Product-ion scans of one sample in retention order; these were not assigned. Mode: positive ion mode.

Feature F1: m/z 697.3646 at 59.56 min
strong (>30%): 680.4018 679.7386 678.7332 323.2973
medium (5-30%): 641.6223 573.5424 339.9931 311.3465 305.3127

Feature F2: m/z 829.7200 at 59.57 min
strong (>30%): 184.0055
medium (5-30%): 811.7441 688.6714
weak (<5%): 184.9803

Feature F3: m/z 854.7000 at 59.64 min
strong (>30%): 713.6567 183.9994
medium (5-30%): 796.6948 795.6263 794.6669 692.7117
weak (<5%): 712.7231 504.3158

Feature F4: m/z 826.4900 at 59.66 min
strong (>30%): 809.3940 452.4641
medium (5-30%): 767.5893 766.6198 627.5628 451.4548 184.0142

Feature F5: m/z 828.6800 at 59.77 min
strong (>30%): 687.6682 184.0363
medium (5-30%): 811.5546 810.8764 629.5773 452.4760
weak (<5%): 666.8303

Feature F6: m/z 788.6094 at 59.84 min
strong (>30%): 647.6776 184.0426
medium (5-30%): 770.6893 603.5815 449.3609 396.3559 394.3147 393.3092 392.3025 185.0343
weak (<5%): 448.3658

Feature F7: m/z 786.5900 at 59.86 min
strong (>30%): 448.3742 395.3689 392.3032 184.0427
medium (5-30%): 768.6653 474.3910 420.3364 364.2766 339.2847

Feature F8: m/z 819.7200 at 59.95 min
strong (>30%): 184.0353
medium (5-30%): 801.7595 695.6612 673.7903 186.0157 185.0141
weak (<5%): 800.7813

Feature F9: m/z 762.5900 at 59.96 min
strong (>30%): 184.0238
medium (5-30%): 577.5642 186.0343 185.0281

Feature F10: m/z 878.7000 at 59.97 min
strong (>30%): 878.7041 184.0731
weak (<5%): 512.3542 146.9816 124.9997

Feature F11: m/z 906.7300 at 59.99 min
strong (>30%): 429.0662 184.0029
medium (5-30%): 889.0222 765.7064 620.6225 592.5690 355.0233 340.9944 281.0717 184.9617
weak (<5%): 847.5745

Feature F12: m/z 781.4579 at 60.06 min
strong (>30%): 407.3718 389.3782
medium (5-30%): 764.4432 763.7943 721.4966 657.6378 656.6322 392.2917 339.9443

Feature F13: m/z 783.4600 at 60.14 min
strong (>30%): 766.3262 724.5143 723.5277 409.4029 408.4357 407.4136 389.4286 184.0234
medium (5-30%): 764.9647 658.7786 602.6482 600.5024 599.6065 390.4117 342.0071 341.0496 339.9720
weak (<5%): 642.6736

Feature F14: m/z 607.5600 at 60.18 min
strong (>30%): 551.3450 267.2275
medium (5-30%): 589.5903 588.7116 495.2679 323.3619 266.2385 265.2241 249.2106 239.1945 151.1577 137.0594
weak (<5%): 295.2294 268.1886 179.1411 165.1019

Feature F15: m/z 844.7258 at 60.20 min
strong (>30%): 682.7112 184.0064
medium (5-30%): 826.7366 665.6937 659.6392

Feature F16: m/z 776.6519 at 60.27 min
strong (>30%): 392.2821 184.0062
medium (5-30%): 758.5972 635.6091 591.5913 390.2644 385.2560 184.9786

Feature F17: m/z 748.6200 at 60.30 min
strong (>30%): 364.2553 184.0297
medium (5-30%): 730.5350 607.6229 385.2755 185.0180

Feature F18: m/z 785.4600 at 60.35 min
strong (>30%): 768.4618 725.5229 409.4053 408.3937 391.4017 184.0101
medium (5-30%): 767.5384 726.5422 724.6749 447.3993 411.3839 410.4190 407.3848 393.4397 392.4209 390.4496 389.4717 343.0577 341.9520 185.0644
weak (<5%): 774.3091 742.5359 644.7800 600.4505

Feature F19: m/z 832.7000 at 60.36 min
strong (>30%): 184.0306
medium (5-30%): 773.5641 691.6898 186.0413 184.9988

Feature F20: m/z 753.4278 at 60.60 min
strong (>30%): 735.6384 393.2919 392.2861 379.3656 362.2480 361.2943
medium (5-30%): 736.4384 734.8551 710.5119 709.5749 697.6071 612.5742 390.3128 389.2750 365.2333 364.2994 339.9910
weak (<5%): 696.6437

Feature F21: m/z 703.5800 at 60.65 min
strong (>30%): 184.0260
medium (5-30%): 685.6033 365.2601 364.2445 340.2695 339.2450

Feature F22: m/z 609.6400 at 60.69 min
strong (>30%): 591.6259 269.3031 268.2997
medium (5-30%): 590.6229 341.3601 340.3571 287.3135 286.3102 97.1012

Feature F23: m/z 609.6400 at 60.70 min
strong (>30%): 591.6750
medium (5-30%): 590.7155 286.2861 269.2939 268.2853
weak (<5%): 340.3565

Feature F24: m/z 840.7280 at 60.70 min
strong (>30%): 293.3027 292.2994 184.0731 146.9816
medium (5-30%): 657.6346 656.6270 635.6497 294.3058 280.2983
weak (<5%): 281.3041 124.9991

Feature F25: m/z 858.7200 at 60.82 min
strong (>30%): 184.0074
medium (5-30%): 696.7072 184.9861

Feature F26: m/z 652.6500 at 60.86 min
strong (>30%): 634.7224
medium (5-30%): 635.6128 633.7624 385.4312

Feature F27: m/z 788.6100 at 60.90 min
strong (>30%): 647.6678 184.0523
medium (5-30%): 603.5895 185.0384

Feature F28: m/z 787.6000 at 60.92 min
strong (>30%): 184.0409
medium (5-30%): 769.7029 393.2600 392.2776 184.9996
weak (<5%): 449.3684 448.3491

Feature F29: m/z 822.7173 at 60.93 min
strong (>30%): 292.2997 184.0732
medium (5-30%): 310.3102 280.2997

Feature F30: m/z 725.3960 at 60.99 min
strong (>30%): 708.3922 707.7292 666.5182 365.2289 364.2275 351.3196
medium (5-30%): 706.9395 682.5659 681.5095 627.5649 601.5576 362.2905 361.2167 339.9397 333.3134

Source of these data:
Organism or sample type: Homo sapiens
MS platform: LTQ Orbitrap Velos
Preparation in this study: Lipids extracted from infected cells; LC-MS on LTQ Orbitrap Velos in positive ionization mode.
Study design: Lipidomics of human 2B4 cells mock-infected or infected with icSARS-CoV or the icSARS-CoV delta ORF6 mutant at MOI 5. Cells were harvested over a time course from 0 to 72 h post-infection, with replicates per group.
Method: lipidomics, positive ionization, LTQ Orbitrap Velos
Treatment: icSARS-CoV infection
Dose: MOI 5
Strain: 2B4
Material: cells
Time: 60 h post-infection
Data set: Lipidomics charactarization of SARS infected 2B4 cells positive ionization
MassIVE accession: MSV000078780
